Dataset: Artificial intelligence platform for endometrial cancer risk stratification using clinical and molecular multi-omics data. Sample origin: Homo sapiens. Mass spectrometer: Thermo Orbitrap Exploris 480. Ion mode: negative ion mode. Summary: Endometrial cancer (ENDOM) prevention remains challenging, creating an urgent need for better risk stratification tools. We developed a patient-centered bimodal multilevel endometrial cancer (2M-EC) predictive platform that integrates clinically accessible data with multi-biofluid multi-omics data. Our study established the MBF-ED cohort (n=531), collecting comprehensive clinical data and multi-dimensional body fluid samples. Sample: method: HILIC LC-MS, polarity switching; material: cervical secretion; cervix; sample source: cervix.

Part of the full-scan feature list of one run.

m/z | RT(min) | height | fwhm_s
872.485 | 3.52 | 1.4e5 | 4
760.516 | 3.53 | 7.1e5 | 11
215.033 | 3.53 | 6.3e5 | 11
114.020 | 3.53 | 5.2e5 | 53
627.409 | 3.53 | 4.1e5 | 7
235.182 | 3.53 | 3.2e5 | 20
212.093 | 3.53 | 2.8e5 | 26
179.056 | 3.53 | 2.6e5 | 19
285.207 | 3.53 | 2.1e5 | 10
208.048 | 3.53 | 1.8e5 | 6
272.058 | 3.53 | 1.7e5 | 5
723.497 | 3.53 | 1.6e5 | 13
939.522 | 3.53 | 1.5e5 | 4
843.539 | 3.53 | 1.4e5 | 3
309.083 | 3.53 | 1.3e5 | 11
254.140 | 3.53 | 1.3e5 | 15
970.523 | 3.53 | 1.1e5 | 3
810.528 | 3.54 | 2.0e6 | 11
508.342 | 3.54 | 2.0e6 | 3
526.361 | 3.54 | 1.8e6 | 6
582.378 | 3.54 | 1.8e6 | 3
881.519 | 3.54 | 1.3e6 | 5
490.331 | 3.54 | 1.0e6 | 5
138.056 | 3.54 | 8.6e5 | 7
838.560 | 3.54 | 5.6e5 | 7
856.510 | 3.54 | 3.5e5 | 7
197.043 | 3.54 | 3.5e5 | 7
538.352 | 3.54 | 3.4e5 | 6
177.991 | 3.54 | 3.1e5 | 21
400.074 | 3.54 | 2.5e5 | 15
806.497 | 3.54 | 2.4e5 | 4
747.498 | 3.54 | 2.1e5 | 6
832.580 | 3.54 | 2.0e5 | 4
782.498 | 3.54 | 2.0e5 | 9
204.028 | 3.54 | 1.8e5 | 5
95.281 | 3.54 | 1.8e5 | 3
872.537 | 3.54 | 1.6e5 | 5
336.094 | 3.54 | 1.4e5 | 11
111.009 | 3.54 | 1.3e5 | 7
223.097 | 3.54 | 1.3e5 | 12
127.015 | 3.54 | 1.3e5 | 11
158.989 | 3.54 | 1.2e5 | 12
88.004 | 3.54 | 1.2e5 | 16
580.362 | 3.56 | 2.0e6 | 4
812.544 | 3.56 | 1.1e6 | 7
296.100 | 3.56 | 5.4e5 | 8
789.362 | 3.56 | 3.8e5 | 6
807.503 | 3.56 | 3.3e5 | 11
98.620 | 3.56 | 1.8e5 | 5
255.135 | 3.56 | 1.6e5 | 21
98.036 | 3.56 | 1.4e5 | 6
419.258 | 3.56 | 1.4e5 | 10
95.505 | 3.56 | 1.3e5 | 5
168.030 | 3.56 | 1.3e5 | 11
170.057 | 3.56 | 1.3e5 | 6
742.540 | 3.56 | 1.1e5 | 4
488.315 | 3.57 | 8.9e5 | 6
546.318 | 3.57 | 4.7e5 | 5
466.320 | 3.57 | 2.7e5 | 5
522.275 | 3.57 | 2.5e5 | 3
855.502 | 3.57 | 1.9e5 | 3
189.077 | 3.57 | 1.7e5 | 7
86.000 | 3.57 | 1.3e5 | 22
146.028 | 3.57 | 1.2e5 | 4
199.038 | 3.58 | 1.1e6 | 9
374.172 | 3.58 | 3.5e5 | 6
233.103 | 3.58 | 2.8e5 | 8
943.555 | 3.58 | 2.6e5 | 12
165.019 | 3.58 | 1.6e5 | 9
827.504 | 3.58 | 1.4e5 | 5
197.093 | 3.58 | 1.4e5 | 13
815.563 | 3.58 | 1.4e5 | 4
351.218 | 3.58 | 1.2e5 | 4
578.347 | 3.59 | 1.3e6 | 5
201.035 | 3.59 | 4.4e5 | 7
220.101 | 3.59 | 2.9e5 | 5
217.030 | 3.59 | 2.2e5 | 10
576.440 | 3.59 | 1.7e5 | 4
84.046 | 3.59 | 1.7e5 | 21
831.503 | 3.59 | 1.7e5 | 5
544.302 | 3.59 | 1.6e5 | 5
824.485 | 3.59 | 1.4e5 | 3
83.014 | 3.59 | 1.4e5 | 9
200.093 | 3.59 | 1.4e5 | 11
95.840 | 3.59 | 1.2e5 | 4
528.972 | 3.59 | 1.1e5 | 7
101.024 | 3.60 | 2.1e6 | 4
465.319 | 3.60 | 1.9e6 | 6
243.018 | 3.60 | 1.6e6 | 7
154.051 | 3.60 | 1.1e6 | 11
124.041 | 3.60 | 3.9e5 | 11
152.072 | 3.60 | 3.8e5 | 11
95.729 | 3.60 | 2.7e5 | 7
82.030 | 3.60 | 2.6e5 | 11
160.008 | 3.60 | 2.5e5 | 14
530.302 | 3.60 | 2.5e5 | 11
185.166 | 3.60 | 2.4e5 | 7
284.125 | 3.60 | 2.0e5 | 16
97.030 | 3.60 | 2.0e5 | 8
650.477 | 3.60 | 2.0e5 | 4
